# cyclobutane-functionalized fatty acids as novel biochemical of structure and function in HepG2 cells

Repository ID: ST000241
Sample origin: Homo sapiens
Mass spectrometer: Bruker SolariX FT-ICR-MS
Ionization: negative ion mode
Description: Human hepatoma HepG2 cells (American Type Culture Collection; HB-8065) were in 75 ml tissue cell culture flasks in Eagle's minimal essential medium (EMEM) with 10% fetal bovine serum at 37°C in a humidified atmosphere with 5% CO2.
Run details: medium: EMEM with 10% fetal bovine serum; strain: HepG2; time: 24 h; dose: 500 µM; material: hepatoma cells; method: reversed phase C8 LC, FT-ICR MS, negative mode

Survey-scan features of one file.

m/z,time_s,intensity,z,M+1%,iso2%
905.549,1389,7.6e5,1,60,-
877.519,1391,8.3e5,1,67,16
758.515,1391,5.0e5,1,47,-
748.495,1391,3.9e5,-,-,-
806.556,1393,3.0e5,-,-,-
907.565,1397,4.5e5,1,58,-
832.526,1397,2.8e5,1,61,-
802.503,1399,4.2e5,1,51,-
956.532,1399,2.5e5,1,59,-
931.563,1400,2.9e5,1,60,-
804.535,1400,2.2e5,-,-,-
791.524,1404,2.3e5,-,-,-
784.530,1405,2.5e5,1,43,-
774.509,1405,3.4e5,1,59,-
828.517,1406,2.5e5,1,49,-
879.535,1407,3.7e5,1,61,-
749.498,1408,1.8e5,-,-,-
806.556,1409,2.8e5,-,-,-
756.500,1410,4.1e5,1,49,-
753.570,1413,3.2e5,1,48,-
804.575,1413,2.0e5,-,-,-
804.519,1414,7.1e5,1,42,-
873.580,1414,1.9e5,-,-,-
655.502,1416,3.4e5,1,47,-
857.494,1417,1.2e6,1,52,19
847.566,1417,5.3e5,-,-,-
808.529,1419,4.8e5,1,49,-
805.558,1421,1.4e6,-,-,-
831.535,1421,3.5e5,-,-,-
681.516,1422,1.9e5,-,-,-
883.509,1423,2.0e6,1,51,14
905.549,1423,6.6e5,1,68,-
758.515,1424,1.2e6,1,50,-
872.577,1424,3.2e5,-,-,-
807.480,1424,2.8e5,-,-,-
830.532,1425,6.0e5,-,-,-
850.536,1425,3.0e5,-,-,-
627.472,1425,2.5e5,-,-,-
833.495,1427,4.3e5,1,63,23
653.486,1427,3.6e5,-,-,-
